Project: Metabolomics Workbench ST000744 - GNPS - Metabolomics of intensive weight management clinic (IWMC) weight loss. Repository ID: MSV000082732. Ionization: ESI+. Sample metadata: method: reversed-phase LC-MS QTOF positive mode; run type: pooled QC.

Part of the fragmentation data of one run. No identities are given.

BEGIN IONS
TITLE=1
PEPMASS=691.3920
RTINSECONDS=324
184.073 100
691.401 63
413.268 63
185.076 34
301.142 18
186.077 15
673.552 5
END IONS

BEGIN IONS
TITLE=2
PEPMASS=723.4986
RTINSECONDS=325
664.469 100
540.476 59
END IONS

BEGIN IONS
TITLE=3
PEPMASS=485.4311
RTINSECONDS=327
485.433 100
59.062 32
71.063 3
272.290 3
266.274 1
265.273 1
264.272 1
END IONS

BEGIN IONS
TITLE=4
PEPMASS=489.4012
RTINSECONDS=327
489.403 100
364.358 36
59.062 16
160.985 4
204.985 2
END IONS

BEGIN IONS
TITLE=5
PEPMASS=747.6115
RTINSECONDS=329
689.560 100
747.602 36
184.073 26
301.139 2
END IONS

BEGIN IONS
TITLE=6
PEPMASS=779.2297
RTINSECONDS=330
779.231 100
744.197 13
184.073 12
356.069 8
373.099 8
372.100 8
374.100 6
357.070 6
371.100 5
432.089 5
358.068 5
355.070 5
447.119 5
448.118 5
446.119 4
430.093 4
506.115 4
721.581 4
END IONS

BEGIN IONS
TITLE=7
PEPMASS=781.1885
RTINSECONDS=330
781.194 100
184.073 73
185.078 9
723.582 3
779.058 2
END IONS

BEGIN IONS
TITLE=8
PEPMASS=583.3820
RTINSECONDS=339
219.174 100
583.383 65
163.111 3
271.103 2
525.383 2
END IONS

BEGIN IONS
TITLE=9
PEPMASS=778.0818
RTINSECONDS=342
719.463 100
595.471 84
573.489 17
146.982 7
776.055 5
END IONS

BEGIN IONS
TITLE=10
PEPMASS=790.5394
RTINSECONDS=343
790.548 100
778.537 34
732.547 16
184.073 8
719.458 5
607.472 5
703.561 4
731.469 4
619.474 4
595.487 4
743.465 4
601.524 3
703.596 3
779.557 3
756.550 2
585.507 2
757.547 2
781.550 2
END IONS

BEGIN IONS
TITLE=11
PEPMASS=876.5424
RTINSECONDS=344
876.554 100
778.538 12
693.492 12
817.488 10
758.563 5
603.541 5
577.525 4
794.502 3
184.075 3
778.575 2
577.503 2
486.416 2
818.597 2
719.458 1
779.537 1
756.553 1
575.516 1
817.440 1
END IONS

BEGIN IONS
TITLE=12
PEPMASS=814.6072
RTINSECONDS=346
756.556 100
814.606 29
184.073 11
END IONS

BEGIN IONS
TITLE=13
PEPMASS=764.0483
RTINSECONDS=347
705.587 100
725.556 83
764.046 62
184.074 36
704.570 25
666.485 24
726.552 21
706.586 15
667.479 14
542.495 12
703.574 10
734.054 8
743.447 7
734.031 7
619.471 6
706.611 6
543.483 6
683.436 5
END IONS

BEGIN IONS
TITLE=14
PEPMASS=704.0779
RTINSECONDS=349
184.073 100
185.076 18
125.000 8
686.567 5
685.563 4
86.098 3
END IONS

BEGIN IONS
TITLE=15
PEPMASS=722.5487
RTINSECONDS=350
722.548 100
520.505 7
502.498 5
693.008 5
682.446 3
184.072 2
720.251 1
693.504 1
280.268 1
462.804 1
521.521 1
652.450 1
END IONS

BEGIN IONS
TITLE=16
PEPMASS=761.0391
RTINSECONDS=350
703.571 100
184.073 19
761.036 18
END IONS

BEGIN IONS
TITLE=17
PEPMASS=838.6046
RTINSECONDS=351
780.555 100
838.608 26
184.073 10
END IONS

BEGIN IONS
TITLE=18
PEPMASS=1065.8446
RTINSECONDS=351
703.575 100
725.557 69
1065.855 53
704.584 14
184.071 12
666.488 9
726.553 7
726.575 3
886.654 2
END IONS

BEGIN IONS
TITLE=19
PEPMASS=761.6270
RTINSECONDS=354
703.574 100
184.073 24
END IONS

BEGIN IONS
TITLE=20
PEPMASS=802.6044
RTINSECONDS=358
744.555 100
743.462 39
619.470 32
184.073 15
219.174 9
220.178 4
597.492 3
785.534 3
END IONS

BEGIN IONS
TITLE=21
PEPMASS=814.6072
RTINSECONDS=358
756.554 100
629.542 22
184.073 13
628.539 4
627.536 3
END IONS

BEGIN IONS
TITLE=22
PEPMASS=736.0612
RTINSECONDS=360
736.058 100
676.526 19
552.534 10
184.072 9
677.530 9
553.540 6
522.525 5
706.517 4
185.074 4
502.496 4
528.509 3
733.701 3
546.509 3
529.504 3
186.079 3
547.533 2
521.521 2
708.455 2
END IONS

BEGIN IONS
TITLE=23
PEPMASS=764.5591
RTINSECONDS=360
764.551 100
623.504 35
184.073 13
706.538 11
337.276 3
579.527 2
706.597 1
751.571 1
526.335 1
END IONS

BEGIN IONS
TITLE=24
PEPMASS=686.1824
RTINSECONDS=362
686.180 100
355.070 61
371.103 43
391.288 24
281.051 21
297.082 10
429.089 10
267.000 9
279.159 8
223.062 8
149.023 7
207.032 5
669.160 4
373.076 4
341.018 4
167.031 2
371.142 2
73.046 1
END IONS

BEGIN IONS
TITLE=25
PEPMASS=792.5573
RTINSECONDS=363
792.563 100
734.559 64
603.535 21
184.073 11
733.553 10
755.555 4
756.569 3
754.543 3
733.463 2
775.561 2
609.490 2
185.077 2
370.359 1
775.528 1
696.467 1
END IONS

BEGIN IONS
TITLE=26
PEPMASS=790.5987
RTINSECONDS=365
732.554 100
184.073 20
649.519 5
605.542 2
END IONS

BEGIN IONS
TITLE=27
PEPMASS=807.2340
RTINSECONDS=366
184.073 100
185.075 29
805.000 13
125.000 9
86.098 4
184.963 3
496.340 3
497.345 3
END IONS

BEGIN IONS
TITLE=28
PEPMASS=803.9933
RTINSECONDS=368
783.574 100
745.478 86
782.571 86
621.485 81
184.073 80
784.578 35
185.076 10
599.502 9
758.564 4
801.988 3
146.981 3
125.000 2
END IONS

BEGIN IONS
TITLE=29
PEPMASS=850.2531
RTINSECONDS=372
850.256 100
782.564 35
355.070 21
815.205 19
371.100 18
341.013 17
429.083 13
445.111 11
281.051 8
415.032 6
445.135 6
184.074 5
519.139 5
463.125 4
503.117 4
792.590 3
429.106 3
281.075 2
END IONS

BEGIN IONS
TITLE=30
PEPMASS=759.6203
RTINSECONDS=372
184.072 100
185.074 40
757.155 20
124.999 11
184.961 7
497.344 6
86.097 5
184.855 4
576.507 3
496.339 3
503.332 3
166.062 2
END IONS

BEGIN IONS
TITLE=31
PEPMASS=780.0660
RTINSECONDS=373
759.571 100
758.573 61
721.480 47
760.578 46
184.073 42
597.487 33
575.505 10
146.981 4
185.076 3
761.582 3
END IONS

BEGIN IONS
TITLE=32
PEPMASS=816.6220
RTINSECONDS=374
758.570 100
816.616 24
184.072 12
END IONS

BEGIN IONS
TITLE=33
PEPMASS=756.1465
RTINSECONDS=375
184.072 100
185.073 6
125.001 3
END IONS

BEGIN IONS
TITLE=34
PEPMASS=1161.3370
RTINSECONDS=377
1161.343 100
780.555 91
758.570 68
781.558 62
759.576 41
782.566 37
806.567 37
784.577 20
783.574 20
804.555 19
805.557 19
808.580 17
184.074 11
721.461 9
760.563 7
597.493 7
747.488 7
721.493 5
END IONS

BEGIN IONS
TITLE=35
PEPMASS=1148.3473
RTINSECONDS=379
780.554 100
758.571 91
1148.332 49
781.558 19
759.574 15
721.479 8
184.072 7
597.475 4
806.557 4
782.557 3
597.500 3
746.563 3
502.349 2
784.548 2
754.535 2
746.618 2
784.594 2
END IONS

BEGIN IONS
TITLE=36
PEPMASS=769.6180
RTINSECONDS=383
580.539 100
579.536 12
752.556 9
END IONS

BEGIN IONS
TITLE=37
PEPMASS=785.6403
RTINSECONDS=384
184.072 100
185.075 40
783.083 21
125.000 10
184.962 6
86.097 4
497.343 3
602.522 3
496.336 3
184.855 2
166.062 2
END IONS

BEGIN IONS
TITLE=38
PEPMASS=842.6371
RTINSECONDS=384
784.586 100
842.637 26
184.073 10
END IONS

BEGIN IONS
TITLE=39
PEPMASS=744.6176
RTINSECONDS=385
184.073 100
603.525 78
185.074 12
601.513 5
602.520 5
602.505 4
575.498 3
742.210 3
726.593 3
601.547 2
END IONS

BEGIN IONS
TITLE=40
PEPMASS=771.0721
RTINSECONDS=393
184.073 100
185.076 30
186.077 13
771.061 12
728.469 5
734.567 4
124.998 4
756.557 3
735.569 3
757.540 2
END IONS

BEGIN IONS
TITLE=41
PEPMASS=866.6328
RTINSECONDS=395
808.586 100
866.636 24
184.074 10
681.592 4
807.494 3
END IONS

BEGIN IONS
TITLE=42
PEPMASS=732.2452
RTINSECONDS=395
184.073 100
185.075 15
714.602 5
124.999 2
730.271 2
END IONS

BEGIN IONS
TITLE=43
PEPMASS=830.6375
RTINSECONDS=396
772.587 100
184.073 17
647.503 8
771.473 5
771.515 4
760.564 2
END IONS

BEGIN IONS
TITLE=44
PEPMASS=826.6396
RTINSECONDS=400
826.639 100
768.595 58
184.073 20
766.597 8
808.668 4
808.711 4
185.079 3
628.599 2
724.534 2
646.629 2
724.509 1
186.074 1
END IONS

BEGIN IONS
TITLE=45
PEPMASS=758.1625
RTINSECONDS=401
184.074 100
185.077 11
740.618 3
125.000 3
END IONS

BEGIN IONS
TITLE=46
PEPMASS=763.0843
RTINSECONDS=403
184.073 100
185.076 32
186.078 16
125.000 4
760.161 3
END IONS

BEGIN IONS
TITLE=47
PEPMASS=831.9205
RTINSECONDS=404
184.074 100
810.599 65
811.609 36
773.511 28
649.521 27
185.078 19
773.598 18
812.598 17
806.562 11
186.080 10
772.508 10
811.633 9
772.563 9
786.583 7
773.549 7
648.548 6
125.002 6
648.508 5
END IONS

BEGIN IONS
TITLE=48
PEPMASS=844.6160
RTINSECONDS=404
786.602 100
184.073 17
761.582 4
836.611 4
END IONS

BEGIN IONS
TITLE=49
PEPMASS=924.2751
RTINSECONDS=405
924.274 100
355.071 21
371.105 21
429.087 19
445.122 13
889.242 11
341.019 7
281.051 7
503.107 4
837.623 3
267.000 3
297.081 2
842.573 2
856.605 2
221.085 1
856.575 1
577.131 1
223.069 1
END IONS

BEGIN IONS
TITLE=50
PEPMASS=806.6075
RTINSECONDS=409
786.607 100
184.073 46
784.098 2
651.532 2
END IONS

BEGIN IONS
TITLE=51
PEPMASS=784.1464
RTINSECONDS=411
184.074 100
185.077 7
125.004 2
END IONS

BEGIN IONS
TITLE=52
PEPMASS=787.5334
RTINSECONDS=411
184.072 100
185.075 39
785.097 26
125.000 10
525.377 6
184.857 6
86.097 5
524.373 4
184.962 4
604.539 3
503.332 3
END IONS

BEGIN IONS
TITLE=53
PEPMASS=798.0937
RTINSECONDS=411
786.602 100
787.606 86
184.073 61
798.088 22
750.531 8
749.492 7
185.076 6
625.514 6
603.535 5
788.627 5
604.539 4
788.606 4
502.324 4
625.539 4
749.527 4
750.502 4
196.073 3
627.529 3
END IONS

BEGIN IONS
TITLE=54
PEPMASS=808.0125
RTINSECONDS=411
787.605 100
749.507 77
786.603 75
625.521 51
184.073 48
788.611 31
603.532 13
146.981 5
185.077 4
END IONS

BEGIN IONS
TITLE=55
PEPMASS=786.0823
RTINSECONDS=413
184.072 100
784.095 21
124.999 10
524.371 9
184.962 6
86.098 4
502.329 4
185.167 4
184.855 3
603.534 3
506.360 3
166.062 2
END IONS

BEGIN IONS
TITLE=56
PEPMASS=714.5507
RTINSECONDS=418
714.546 100
337.274 33
378.275 20
573.525 12
551.504 11
441.324 4
460.283 3
293.280 2
555.520 2
325.270 2
679.550 2
696.527 1
696.598 1
280.298 1
263.231 1
367.338 1
185.084 1
455.329 1
END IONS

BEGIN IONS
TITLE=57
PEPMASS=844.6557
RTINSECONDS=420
786.603 100
184.073 12
END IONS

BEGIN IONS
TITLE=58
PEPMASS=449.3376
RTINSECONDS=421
449.344 100
59.062 40
59.084 6
407.387 5
407.364 2
END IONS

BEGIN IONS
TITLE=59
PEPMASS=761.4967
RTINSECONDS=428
184.073 100
185.076 35
186.077 13
743.635 8
759.211 3
124.999 2
END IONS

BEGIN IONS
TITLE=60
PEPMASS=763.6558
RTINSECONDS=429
184.073 100
185.076 41
761.173 10
125.000 7
511.358 3
86.097 3
END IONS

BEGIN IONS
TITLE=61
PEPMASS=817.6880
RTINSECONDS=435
184.073 100
759.636 93
758.611 30
759.576 27
634.609 14
811.682 13
465.349 12
758.580 12
815.092 11
799.672 9
788.115 9
610.589 8
628.606 7
793.645 6
811.639 5
752.502 4
END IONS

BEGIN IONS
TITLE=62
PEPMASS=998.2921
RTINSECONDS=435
998.293 100
355.072 20
371.102 19
429.084 14
445.115 12
720.557 12
963.237 11
579.540 9
341.023 9
503.096 7
281.054 7
720.587 4
445.136 4
981.594 3
810.602 3
981.651 3
963.274 3
519.140 3
END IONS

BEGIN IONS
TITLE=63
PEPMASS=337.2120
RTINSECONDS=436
59.063 100
337.208 33
279.098 6
END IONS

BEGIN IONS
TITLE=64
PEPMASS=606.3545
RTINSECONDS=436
279.115 100
336.181 89
280.118 88
335.178 67
272.209 45
223.052 41
550.258 36
271.206 35
224.056 22
494.194 22
297.126 17
215.143 17
298.129 15
343.086 14
216.146 14
241.063 12
344.091 12
604.382 9
END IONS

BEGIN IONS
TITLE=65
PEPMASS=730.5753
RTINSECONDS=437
730.567 100
589.552 28
338.275 17
339.280 11
337.274 9
393.296 9
394.298 7
392.292 5
712.561 2
588.547 1
184.073 1
462.285 1
461.278 1
308.300 1
307.306 1
340.293 1
294.316 1
295.316 1
END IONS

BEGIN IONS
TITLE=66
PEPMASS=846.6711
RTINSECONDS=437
788.616 100
184.073 14
END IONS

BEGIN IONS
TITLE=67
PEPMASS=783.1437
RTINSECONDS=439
184.072 100
724.559 29
185.077 10
600.566 9
642.560 5
END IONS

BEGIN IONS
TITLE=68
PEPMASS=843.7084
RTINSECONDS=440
785.653 100
184.072 16
787.605 6
END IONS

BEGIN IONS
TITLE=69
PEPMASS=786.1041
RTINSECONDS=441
184.073 100
185.076 4
124.999 2
767.640 2
END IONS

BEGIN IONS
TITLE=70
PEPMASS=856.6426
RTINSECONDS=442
856.645 100
798.639 16
184.073 11
797.618 1
796.638 1
797.548 1
673.526 1
815.659 1
END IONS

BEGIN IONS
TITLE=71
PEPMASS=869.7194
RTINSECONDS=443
811.669 100
869.712 19
184.073 15
811.602 15
END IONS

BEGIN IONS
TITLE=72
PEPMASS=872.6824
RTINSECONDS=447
814.634 100
184.073 11
END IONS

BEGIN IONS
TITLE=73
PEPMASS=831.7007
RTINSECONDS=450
773.656 100
184.073 73
185.076 3
813.682 2
465.345 2
END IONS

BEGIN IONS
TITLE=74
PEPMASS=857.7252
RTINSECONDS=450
799.665 100
184.073 15
797.659 2
END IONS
